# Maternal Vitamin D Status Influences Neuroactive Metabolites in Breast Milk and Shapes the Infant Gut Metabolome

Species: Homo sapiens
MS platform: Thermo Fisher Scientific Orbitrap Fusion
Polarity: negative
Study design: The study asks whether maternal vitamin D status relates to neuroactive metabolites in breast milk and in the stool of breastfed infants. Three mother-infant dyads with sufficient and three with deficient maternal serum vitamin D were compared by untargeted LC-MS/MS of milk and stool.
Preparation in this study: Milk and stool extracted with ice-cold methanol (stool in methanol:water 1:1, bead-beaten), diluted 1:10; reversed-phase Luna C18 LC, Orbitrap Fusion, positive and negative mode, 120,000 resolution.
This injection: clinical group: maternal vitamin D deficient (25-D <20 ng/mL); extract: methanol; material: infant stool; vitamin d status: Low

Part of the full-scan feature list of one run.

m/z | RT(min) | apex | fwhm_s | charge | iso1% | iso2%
117.0192 | 33.65 | 4.5e4 | 1 | - | - | -
177.0405 | 33.65 | 1.8e4 | 2 | - | - | -
112.9855 | 33.66 | 2.2e4 | 2 | - | - | -
362.9567 | 33.66 | 1.7e4 | 5 | - | - | -
202.0844 | 33.73 | 2.1e4 | 12 | - | - | -
100.9335 | 33.76 | 4.6e4 | 3 | - | - | -
144.0666 | 33.76 | 1.6e4 | 4 | - | - | -
117.0192 | 33.77 | 4.0e4 | 4 | - | - | -
115.9206 | 33.79 | 3.2e4 | 3 | - | - | -
202.0718 | 33.79 | 1.8e4 | 3 | - | - | -
115.9206 | 33.82 | 6.7e4 | 3 | - | - | -
116.9284 | 33.83 | 7.4e4 | 7 | - | - | -
617.4817 | 33.84 | 9.8e4 | 4 | 1 | 43 | -
462.9632 | 33.84 | 9.2e4 | 4 | 1 | 14 | -
158.0823 | 33.84 | 5.2e4 | 4 | - | - | -
576.9556 | 33.84 | 4.7e4 | 4 | 1 | 11 | -
519.3907 | 33.84 | 2.9e4 | 4 | 1 | 30 | -
362.9559 | 33.84 | 2.2e4 | 4 | - | - | -
144.0666 | 33.84 | 2.1e4 | 4 | - | - | -
473.2826 | 33.84 | 1.6e4 | 4 | - | - | -
144.9234 | 33.85 | 6.4e4 | 7 | - | - | -
100.9335 | 33.85 | 4.5e4 | 5 | - | - | -
117.0192 | 33.85 | 3.3e4 | 3 | - | - | -
362.9585 | 33.85 | 1.6e4 | 5 | - | - | -
202.0715 | 33.87 | 2.4e4 | 5 | - | - | -
117.0192 | 33.90 | 4.8e4 | 2 | - | - | -
112.9855 | 33.90 | 2.3e4 | 2 | - | - | -
177.0405 | 33.90 | 1.9e4 | 2 | - | - | -
144.0666 | 33.92 | 1.8e4 | 3 | - | - | -
115.9206 | 33.93 | 5.3e4 | 4 | - | - | -
576.9556 | 33.93 | 4.1e4 | 2 | - | - | -
202.0709 | 33.94 | 2.1e4 | 6 | - | - | -
144.9234 | 33.96 | 5.7e4 | 4 | - | - | -
158.0823 | 33.99 | 3.1e4 | 2 | - | - | -
576.9555 | 33.99 | 3.0e4 | 4 | - | - | -
144.0666 | 33.99 | 1.6e4 | 2 | - | - | -
168.9894 | 33.99 | 9.5e4 | 2 | - | - | -
100.9335 | 33.99 | 3.5e4 | 2 | - | - | -
117.0192 | 33.99 | 2.2e4 | 2 | - | - | -
100.9335 | 34.05 | 5.0e4 | 2 | - | - | -
202.0846 | 34.07 | 1.6e4 | 7 | - | - | -
617.4816 | 34.09 | 8.4e4 | 2 | 1 | 42 | -
462.9631 | 34.09 | 7.3e4 | 10 | - | - | -
115.9206 | 34.09 | 6.5e4 | 7 | - | - | -
158.0823 | 34.09 | 5.2e4 | 6 | - | - | -
576.9557 | 34.09 | 4.2e4 | 2 | 1 | 16 | -
519.3907 | 34.09 | 2.8e4 | 2 | - | - | -
134.8946 | 34.09 | 2.0e4 | 3 | - | - | -
362.9553 | 34.09 | 1.7e4 | 4 | - | - | -
100.9335 | 34.10 | 3.7e4 | 3 | - | - | -
117.0192 | 34.10 | 2.2e4 | 2 | - | - | -
418.9731 | 34.13 | 1.6e4 | 5 | - | - | -
116.9284 | 34.13 | 8.8e4 | 6 | - | - | -
144.9234 | 34.13 | 8.2e4 | 2 | - | - | -
100.9335 | 34.13 | 7.2e4 | 3 | - | - | -
117.0192 | 34.13 | 5.9e4 | 3 | - | - | -
112.9855 | 34.13 | 2.9e4 | 4 | - | - | -
144.0666 | 34.13 | 2.5e4 | 3 | - | - | -
362.9561 | 34.13 | 2.0e4 | 6 | - | - | -
202.0716 | 34.13 | 1.9e4 | 3 | - | - | -
344.9786 | 34.13 | 1.6e4 | 4 | - | - | -
364.9738 | 34.13 | 1.6e4 | 2 | - | - | -
202.0708 | 34.19 | 1.6e4 | 4 | - | - | -
202.0847 | 34.27 | 1.7e4 | 9 | - | - | -
144.9234 | 34.28 | 6.9e4 | 7 | - | - | -
100.9335 | 34.28 | 5.1e4 | 6 | - | - | -
202.0702 | 34.28 | 1.8e4 | 10 | - | - | -
116.9284 | 34.31 | 7.3e4 | 11 | - | - | -
117.0192 | 34.31 | 5.4e4 | 2 | - | - | -
158.0823 | 34.31 | 5.1e4 | 2 | - | - | -
576.9556 | 34.31 | 3.1e4 | 5 | - | - | -
144.0666 | 34.31 | 2.2e4 | 6 | - | - | -
116.9284 | 34.34 | 5.9e4 | 2 | - | - | -
115.9206 | 34.35 | 6.4e4 | 4 | - | - | -
117.0192 | 34.35 | 3.1e4 | 2 | - | - | -
362.9559 | 34.35 | 1.6e4 | 7 | - | - | -
202.0844 | 34.35 | 1.6e4 | 8 | - | - | -
100.9335 | 34.36 | 4.9e4 | 3 | - | - | -
116.9284 | 34.39 | 6.4e4 | 5 | - | - | -
202.0713 | 34.41 | 1.9e4 | 7 | - | - | -
462.9631 | 34.43 | 7.9e4 | 12 | - | - | -
115.9206 | 34.43 | 6.3e4 | 3 | - | - | -
519.3907 | 34.43 | 3.2e4 | 5 | 1 | 31 | -
473.2825 | 34.43 | 1.8e4 | 13 | 1 | 30 | -
202.0710 | 34.43 | 1.6e4 | 5 | - | - | -
617.4817 | 34.43 | 9.0e4 | 5 | 1 | 48 | 10
576.9556 | 34.43 | 3.8e4 | 8 | 1 | 16 | -
100.9335 | 34.46 | 4.9e4 | 2 | - | - | -
117.0192 | 34.46 | 4.5e4 | 5 | - | - | -
112.9855 | 34.46 | 2.7e4 | 5 | - | - | -
362.9556 | 34.48 | 2.3e4 | 10 | - | - | -
116.9284 | 34.49 | 8.0e4 | 6 | - | - | -
362.9827 | 34.50 | 1.7e4 | 6 | - | - | -
202.0855 | 34.50 | 1.6e4 | 4 | - | - | -
202.0714 | 34.52 | 2.0e4 | 9 | - | - | -
158.0823 | 34.53 | 5.3e4 | 3 | - | - | -
144.0666 | 34.53 | 3.4e4 | 2 | - | - | -
112.9855 | 34.53 | 3.4e4 | 2 | - | - | -
177.0405 | 34.53 | 2.3e4 | 3 | - | - | -
115.9206 | 34.56 | 7.2e4 | 10 | - | - | -
202.0718 | 34.56 | 1.9e4 | 2 | - | - | -
112.9855 | 34.56 | 1.8e4 | 2 | - | - | -
202.0844 | 34.58 | 1.7e4 | 20 | - | - | -
116.9284 | 34.62 | 8.5e4 | 4 | - | - | -
115.9206 | 34.62 | 7.5e4 | 4 | - | - | -
202.0715 | 34.62 | 1.7e4 | 4 | - | - | -
132.9234 | 34.64 | 2.7e4 | 17 | - | - | -
362.9564 | 34.64 | 1.8e4 | 6 | - | - | -
117.0192 | 34.67 | 3.8e4 | 3 | - | - | -
112.9855 | 34.67 | 2.6e4 | 2 | - | - | -
177.0405 | 34.67 | 1.8e4 | 5 | - | - | -
144.0666 | 34.67 | 1.8e4 | 3 | - | - | -
116.9284 | 34.68 | 7.5e4 | 3 | - | - | -
115.9206 | 34.68 | 6.3e4 | 3 | - | - | -
158.0823 | 34.68 | 3.4e4 | 3 | - | - | -
362.9557 | 34.68 | 2.1e4 | 11 | - | - | -
418.9731 | 34.68 | 1.6e4 | 2 | - | - | -
576.9556 | 34.68 | 3.5e4 | 2 | - | - | -
100.9335 | 34.71 | 7.8e4 | 2 | - | - | -
362.9828 | 34.71 | 1.8e4 | 3 | - | - | -
116.9284 | 34.72 | 7.7e4 | 3 | - | - | -
202.0712 | 34.74 | 2.4e4 | 5 | - | - | -
202.0846 | 34.75 | 1.7e4 | 6 | - | - | -
115.9206 | 34.76 | 8.0e4 | 5 | - | - | -
116.9284 | 34.77 | 9.8e4 | 4 | - | - | -
617.4817 | 34.77 | 7.0e4 | 2 | 1 | 45 | 9
117.0192 | 34.77 | 5.8e4 | 2 | - | - | -
158.0823 | 34.77 | 4.6e4 | 2 | - | - | -
112.9855 | 34.77 | 3.4e4 | 2 | - | - | -
519.3907 | 34.77 | 2.8e4 | 3 | 1 | 34 | -
144.0666 | 34.77 | 2.7e4 | 2 | - | - | -
177.0404 | 34.77 | 2.3e4 | 2 | - | - | -
134.8946 | 34.77 | 2.3e4 | 3 | - | - | -
202.0716 | 34.78 | 2.0e4 | 4 | - | - | -
100.9335 | 34.85 | 6.9e4 | 6 | - | - | -
202.0717 | 34.85 | 2.1e4 | 4 | - | - | -
134.8946 | 34.86 | 1.9e4 | 5 | - | - | -
576.9556 | 34.89 | 5.8e4 | 3 | - | - | -
158.0823 | 34.89 | 5.7e4 | 4 | - | - | -
473.2825 | 34.89 | 1.7e4 | 4 | - | - | -
100.9335 | 34.90 | 4.1e4 | 2 | - | - | -
144.9234 | 34.92 | 1.1e5 | 4 | - | - | -
115.9206 | 34.92 | 1.1e5 | 10 | - | - | -
132.9234 | 34.92 | 4.3e4 | 17 | - | - | -
362.9555 | 34.92 | 3.7e4 | 15 | - | - | -
362.9823 | 34.92 | 3.5e4 | 9 | - | - | -
176.8433 | 34.92 | 2.7e4 | 16 | - | - | -
177.0405 | 34.92 | 2.5e4 | 2 | - | - | -
101.9336 | 34.92 | 1.6e4 | 6 | - | - | -
318.9906 | 34.92 | 1.6e4 | 6 | - | - | -
112.9855 | 34.95 | 3.6e4 | 4 | - | - | -
202.0848 | 34.95 | 1.8e4 | 12 | - | - | -
158.0823 | 34.95 | 5.7e4 | 3 | - | - | -
117.0192 | 34.95 | 5.0e4 | 2 | - | - | -
576.9556 | 34.95 | 4.2e4 | 4 | - | - | -
144.0666 | 34.95 | 3.5e4 | 2 | - | - | -
318.9903 | 34.95 | 1.9e4 | 3 | - | - | -
318.9686 | 34.97 | 1.9e4 | 10 | - | - | -
116.9284 | 34.98 | 9.5e4 | 5 | - | - | -
112.9855 | 34.98 | 2.5e4 | 3 | - | - | -
202.0844 | 35.00 | 1.6e4 | 13 | - | - | -
202.0716 | 35.02 | 2.2e4 | 3 | - | - | -
115.9206 | 35.05 | 7.7e4 | 4 | - | - | -
146.9233 | 35.08 | 3.0e4 | 4 | - | - | -
117.0192 | 35.09 | 5.9e4 | 5 | - | - | -
112.9855 | 35.09 | 4.6e4 | 6 | - | - | -
115.9206 | 35.11 | 7.7e4 | 11 | - | - | -
318.9684 | 35.12 | 2.9e4 | 6 | - | - | -
100.9335 | 35.13 | 5.5e4 | 13 | - | - | -
362.9556 | 35.13 | 4.3e4 | 9 | - | - | -
304.9139 | 35.14 | 4.2e4 | 8 | 1 | 10 | -
146.9611 | 35.16 | 2.6e4 | 15 | - | - | -
202.0716 | 35.16 | 1.6e4 | 5 | - | - | -
319.8891 | 35.17 | 4.0e4 | 8 | - | - | -
337.8620 | 35.17 | 3.0e4 | 13 | - | - | -
322.8863 | 35.18 | 5.5e4 | 10 | 1 | 7 | 45
342.8545 | 35.18 | 2.9e4 | 15 | - | - | -
189.9315 | 35.19 | 6.5e4 | 21 | 1 | 6 | -
202.0717 | 35.19 | 1.5e4 | 3 | - | - | -
242.9435 | 35.19 | 2.0e4 | 15 | - | - | -
192.9288 | 35.20 | 7.5e4 | 7 | 1 | 6 | -
112.9855 | 35.20 | 5.7e4 | 5 | - | - | -
117.9286 | 35.20 | 3.1e4 | 8 | - | - | -
340.8590 | 35.22 | 3.6e4 | 14 | - | - | -
145.9417 | 35.22 | 3.2e4 | 24 | - | - | -
112.9855 | 35.23 | 5.7e4 | 2 | - | - | -
158.0823 | 35.25 | 1.0e5 | 11 | - | - | -
146.9233 | 35.25 | 5.9e4 | 12 | - | - | -
318.9681 | 35.25 | 4.8e4 | 7 | - | - | -
645.3254 | 35.25 | 2.2e4 | 14 | 1 | 36 | -
116.0352 | 35.25 | 1.9e4 | 3 | - | - | -
362.9555 | 35.25 | 9.0e4 | 9 | - | - | -
117.0192 | 35.25 | 8.1e4 | 8 | - | - | -
112.9855 | 35.25 | 6.1e4 | 3 | - | - | -
115.9206 | 35.25 | 6.0e4 | 3 | - | - | -
144.0666 | 35.26 | 5.5e4 | 10 | - | - | -
318.9884 | 35.26 | 2.6e4 | 10 | - | - | -
132.9234 | 35.26 | 2.1e4 | 8 | - | - | -
194.9243 | 35.28 | 3.2e4 | 29 | - | - | -
102.9334 | 35.28 | 1.8e4 | 8 | - | - | -
117.9286 | 35.29 | 4.5e4 | 6 | - | - | -
158.0822 | 35.30 | 1.0e5 | 2 | - | - | -
323.8721 | 35.30 | 1.5e4 | 18 | - | - | -
148.9188 | 35.31 | 2.3e4 | 29 | - | - | -
144.9918 | 35.31 | 1.6e4 | 10 | - | - | -
144.0666 | 35.32 | 6.7e4 | 4 | - | - | -
132.8678 | 35.33 | 1.9e4 | 11 | - | - | -
231.9317 | 35.34 | 9.8e4 | 64 | - | - | -
362.8764 | 35.34 | 2.1e4 | 19 | - | - | -
187.9418 | 35.34 | 1.8e4 | 46 | - | - | -
316.8698 | 35.34 | 1.7e4 | 37 | - | - | -
418.9732 | 35.35 | 2.8e4 | 36 | - | - | -
131.0349 | 35.35 | 1.9e4 | 11 | - | - | -
337.2052 | 35.35 | 1.7e4 | 36 | - | - | -
112.9855 | 35.36 | 7.7e4 | 4 | - | - | -
117.9286 | 35.37 | 4.6e4 | 7 | 1 | 11 | -
485.2215 | 35.38 | 2.9e4 | 19 | 1 | 30 | -
116.0352 | 35.38 | 1.9e4 | 9 | - | - | -
463.9666 | 35.38 | 1.7e4 | 27 | - | - | -
146.9233 | 35.39 | 5.1e4 | 6 | - | - | -
114.9340 | 35.39 | 2.0e4 | 5 | - | - | -
112.9855 | 35.40 | 8.1e4 | 3 | - | - | -
190.9284 | 35.40 | 6.3e4 | 6 | - | - | -
318.9684 | 35.40 | 6.1e4 | 10 | - | - | -
146.9385 | 35.40 | 3.6e4 | 5 | - | - | -
218.9862 | 35.40 | 3.0e4 | 27 | - | - | -
145.0506 | 35.40 | 2.9e4 | 13 | - | - | -
340.8591 | 35.40 | 1.6e4 | 10 | - | - | -
203.9367 | 35.40 | 4.6e4 | 81 | - | - | -
318.9888 | 35.41 | 6.9e4 | 4 | - | - | -
262.9761 | 35.41 | 2.5e4 | 41 | - | - | -
202.0834 | 35.41 | 2.2e4 | 3 | - | - | -
114.9340 | 35.41 | 1.9e4 | 4 | - | - | -
118.9923 | 35.41 | 1.8e4 | 13 | - | - | -
311.1686 | 35.42 | 2.2e4 | 45 | - | - | -
117.0192 | 35.43 | 9.5e4 | 16 | - | - | -
112.9855 | 35.43 | 8.1e4 | 2 | - | - | -
144.9917 | 35.43 | 1.9e4 | 9 | - | - | -
408.9749 | 35.43 | 1.8e4 | 41 | - | - | -
115.9206 | 35.44 | 3.2e4 | 3 | - | - | -
118.9923 | 35.44 | 1.9e4 | 3 | - | - | -
131.0349 | 35.44 | 1.9e4 | 4 | - | - | -
325.1840 | 35.45 | 1.7e4 | 36 | - | - | -
362.9827 | 35.46 | 9.6e4 | 31 | - | - | -
190.9284 | 35.46 | 9.4e4 | 4 | - | - | -
114.9340 | 35.49 | 1.8e4 | 5 | - | - | -
146.9233 | 35.50 | 4.3e4 | 5 | - | - | -
146.9385 | 35.51 | 7.6e4 | 7 | - | - | -
364.9738 | 35.51 | 6.5e4 | 46 | - | - | -
144.0666 | 35.53 | 7.3e4 | 10 | - | - | -
145.0506 | 35.54 | 3.2e4 | 11 | - | - | -
296.9778 | 35.55 | 7.4e4 | 50 | - | - | -
451.2160 | 35.55 | 2.0e4 | 32 | 1 | 25 | -
541.2480 | 35.55 | 1.7e4 | 22 | - | - | -
145.9307 | 35.56 | 9.8e4 | 6 | - | - | -
514.2846 | 35.56 | 5.1e4 | 19 | - | - | -
177.0404 | 35.56 | 4.6e4 | 183 | - | - | -
117.9286 | 35.56 | 4.1e4 | 15 | - | - | -
114.9340 | 35.56 | 1.6e4 | 72 | - | - | -
318.9687 | 35.57 | 5.6e4 | 12 | - | - | -
146.9233 | 35.57 | 3.5e4 | 5 | - | - | -
145.9307 | 35.58 | 1.1e5 | 2 | - | - | -
178.8430 | 35.58 | 3.2e4 | 64 | - | - | -
172.0979 | 35.58 | 1.9e4 | 20 | - | - | -
364.9166 | 35.60 | 2.7e4 | 5 | - | - | -
361.0375 | 35.60 | 2.6e4 | 5 | - | - | -
288.6195 | 35.60 | 1.6e4 | 30 | - | - | -
116.0352 | 35.62 | 2.4e4 | 147 | - | - | -
320.8859 | 35.62 | 1.8e4 | 48 | - | - | -
513.2894 | 35.63 | 1.7e4 | 25 | - | - | -
318.9685 | 35.63 | 5.2e4 | 24 | - | - | -
118.9924 | 35.63 | 1.8e4 | 2 | - | - | -
117.0192 | 35.64 | 9.8e4 | 20 | 1 | 6 | -
318.9706 | 35.64 | 3.9e4 | 18 | - | - | -
174.9561 | 35.66 | 1.0e5 | 3 | - | - | -
146.9233 | 35.66 | 3.1e4 | 3 | - | - | -
118.9924 | 35.66 | 1.7e4 | 3 | - | - | -
146.9386 | 35.68 | 1.2e5 | 4 | - | - | -
145.0506 | 35.68 | 3.4e4 | 4 | - | - | -
318.9905 | 35.69 | 4.0e4 | 12 | - | - | -
176.8433 | 35.69 | 3.5e4 | 28 | - | - | -
335.8616 | 35.70 | 1.7e4 | 31 | - | - | -
146.9233 | 35.71 | 3.3e4 | 4 | - | - | -
306.8590 | 35.74 | 1.6e4 | 50 | - | - | -
145.0506 | 35.74 | 3.8e4 | 5 | - | - | -
118.9924 | 35.74 | 1.8e4 | 6 | - | - | -
129.0557 | 35.75 | 2.7e4 | 26 | - | - | -
338.8586 | 35.78 | 3.4e4 | 65 | - | - | -
362.9585 | 35.79 | 6.8e4 | 14 | - | - | -
207.9312 | 35.80 | 1.1e5 | 12 | - | - | -
318.9907 | 35.81 | 3.7e4 | 13 | - | - | -
102.9487 | 35.81 | 2.9e4 | 19 | - | - | -
174.9561 | 35.82 | 8.6e4 | 8 | - | - | -
117.9286 | 35.82 | 3.6e4 | 96 | - | - | -
145.0506 | 35.86 | 3.7e4 | 5 | - | - | -
118.9924 | 35.86 | 1.7e4 | 4 | - | - | -
192.9288 | 35.87 | 3.9e4 | 19 | - | - | -
365.8835 | 35.87 | 2.2e4 | 101 | - | - | -
318.9906 | 35.91 | 2.6e4 | 17 | - | - | -
362.9853 | 35.92 | 4.1e4 | 2 | - | - | -
144.0666 | 35.93 | 8.0e4 | 24 | - | - | -
145.0506 | 35.94 | 3.9e4 | 6 | - | - | -
305.1245 | 35.94 | 5.2e4 | 49 | - | - | -
174.9561 | 35.96 | 7.9e4 | 7 | - | - | -
279.6141 | 35.96 | 2.1e4 | 31 | - | - | -
180.9734 | 35.97 | 2.1e4 | 92 | - | - | -
305.6262 | 35.97 | 1.9e4 | 29 | - | - | -
144.0666 | 35.98 | 8.4e4 | 4 | - | - | -
145.0506 | 35.98 | 4.3e4 | 8 | 1 | 10 | -
285.9085 | 35.98 | 2.8e4 | 94 | - | - | -
180.8400 | 35.99 | 2.0e4 | 54 | - | - | -
202.0715 | 36.00 | 1.6e4 | 4 | - | - | -
429.1951 | 36.01 | 2.4e4 | 26 | - | - | -
142.0509 | 36.01 | 1.6e4 | 164 | - | - | -
117.0192 | 36.03 | 9.7e4 | 9 | - | - | -
469.2266 | 36.03 | 4.5e4 | 60 | 1 | 29 | -
487.2372 | 36.03 | 3.9e4 | 26 | - | - | -
176.8433 | 36.03 | 3.8e4 | 45 | - | - | -
132.8678 | 36.04 | 2.0e4 | 42 | - | - | -
174.9561 | 36.05 | 7.5e4 | 12 | - | - | -
309.8562 | 36.05 | 4.4e4 | 97 | 1 | 7 | 43
178.9777 | 36.07 | 2.8e4 | 94 | - | - | -
144.0666 | 36.07 | 8.5e4 | 8 | - | - | -
178.8404 | 36.07 | 2.2e4 | 66 | - | - | -
117.0192 | 36.08 | 9.1e4 | 2 | - | - | -
218.9862 | 36.08 | 1.8e4 | 139 | - | - | -
295.1113 | 36.09 | 3.3e4 | 40 | 2 | 39 | -
246.0749 | 36.10 | 3.8e4 | 48 | - | - | -
192.9288 | 36.10 | 3.3e4 | 16 | - | - | -
471.2422 | 36.10 | 1.6e4 | 39 | - | - | -
336.8585 | 36.11 | 6.8e4 | 71 | - | - | -
318.9691 | 36.11 | 2.7e4 | 13 | - | - | -
353.8559 | 36.11 | 1.8e4 | 10 | - | - | -
362.9561 | 36.12 | 4.5e4 | 11 | - | - | -
362.9585 | 36.12 | 4.4e4 | 6 | - | - | -
318.9696 | 36.12 | 2.3e4 | 15 | - | - | -
467.2109 | 36.12 | 2.0e4 | 23 | - | - | -
112.9855 | 36.12 | 8.0e4 | 44 | - | - | -
117.0192 | 36.14 | 9.4e4 | 5 | - | - | -
318.9904 | 36.16 | 1.8e4 | 7 | - | - | -
455.7866 | 36.19 | 1.7e4 | 52 | - | - | -
102.9487 | 36.20 | 3.5e4 | 74 | - | - | -
144.0666 | 36.20 | 9.1e4 | 7 | - | - | -
188.9331 | 36.20 | 2.0e4 | 79 | - | - | -
496.7886 | 36.20 | 1.7e4 | 69 | - | - | -
145.0506 | 36.21 | 4.2e4 | 7 | - | - | -
362.9828 | 36.23 | 3.1e4 | 9 | - | - | -
318.9907 | 36.23 | 1.8e4 | 7 | - | - | -
453.7862 | 36.24 | 2.2e4 | 77 | - | - | -
117.0192 | 36.25 | 9.6e4 | 7 | - | - | -
353.8557 | 36.25 | 1.6e4 | 7 | - | - | -
144.0666 | 36.26 | 8.5e4 | 6 | - | - | -
112.9855 | 36.26 | 7.8e4 | 7 | - | - | -
132.8678 | 36.26 | 2.2e4 | 62 | - | - | -
180.8996 | 36.29 | 3.1e4 | 114 | - | - | -
206.9727 | 36.30 | 6.1e4 | 109 | - | - | -
362.9583 | 36.30 | 2.4e4 | 12 | - | - | -
362.9560 | 36.31 | 2.7e4 | 20 | - | - | -
117.0192 | 36.32 | 9.6e4 | 5 | - | - | -
129.0557 | 36.32 | 4.4e4 | 31 | - | - | -
143.9354 | 36.33 | 2.0e4 | 96 | - | - | -
235.9335 | 36.33 | 1.6e4 | 6 | - | - | -
174.9561 | 36.34 | 6.6e4 | 20 | - | - | -
240.9109 | 36.34 | 1.7e4 | 72 | - | - | -
192.9288 | 36.35 | 3.0e4 | 3 | - | - | -
112.9855 | 36.37 | 8.4e4 | 4 | - | - | -
305.8605 | 36.37 | 3.1e4 | 84 | - | - | -
362.9831 | 36.38 | 2.7e4 | 4 | - | - | -
129.0557 | 36.39 | 4.3e4 | 5 | 1 | 8 | -
498.7840 | 36.40 | 8.0e4 | 79 | - | - | -
145.0506 | 36.40 | 4.5e4 | 10 | - | - | -
353.8558 | 36.40 | 1.6e4 | 9 | - | - | -
117.0192 | 36.43 | 9.4e4 | 6 | - | - | -
145.0506 | 36.43 | 4.6e4 | 3 | - | - | -
261.8510 | 36.43 | 4.2e4 | 98 | - | - | -
112.9855 | 36.44 | 7.5e4 | 2 | - | - | -
281.2486 | 36.44 | 1.8e4 | 140 | - | - | -
318.9691 | 36.44 | 1.6e4 | 13 | - | - | -
235.9189 | 36.45 | 1.5e4 | 4 | - | - | -
239.9030 | 36.46 | 3.8e4 | 96 | - | - | -
129.0556 | 36.48 | 4.6e4 | 4 | - | - | -
420.8409 | 36.48 | 2.9e4 | 89 | - | - | -
112.9855 | 36.49 | 8.3e4 | 7 | - | - | -
615.7110 | 36.49 | 2.0e4 | 67 | 1 | 22 | 26
303.9134 | 36.49 | 1.9e4 | 100 | - | - | -
375.8430 | 36.49 | 1.7e4 | 93 | - | - | -
209.9268 | 36.49 | 1.7e4 | 90 | - | - | -
323.8999 | 36.49 | 1.6e4 | 77 | - | - | -
145.0506 | 36.50 | 4.3e4 | 3 | 1 | 10 | -
192.9288 | 36.50 | 2.8e4 | 5 | - | - | -
356.8302 | 36.50 | 1.8e4 | 80 | - | - | -
144.0666 | 36.50 | 9.3e4 | 11 | - | - | -
353.8560 | 36.50 | 1.9e4 | 2 | - | - | -
117.0192 | 36.51 | 8.8e4 | 4 | - | - | -
362.9830 | 36.53 | 2.0e4 | 7 | - | - | -
362.9581 | 36.53 | 1.8e4 | 4 | - | - | -
469.7811 | 36.56 | 5.8e4 | 69 | - | - | -
192.9288 | 36.56 | 2.7e4 | 10 | - | - | -
237.9303 | 36.56 | 4.0e4 | 93 | - | - | -
500.7845 | 36.56 | 2.6e4 | 71 | 1 | 18 | -
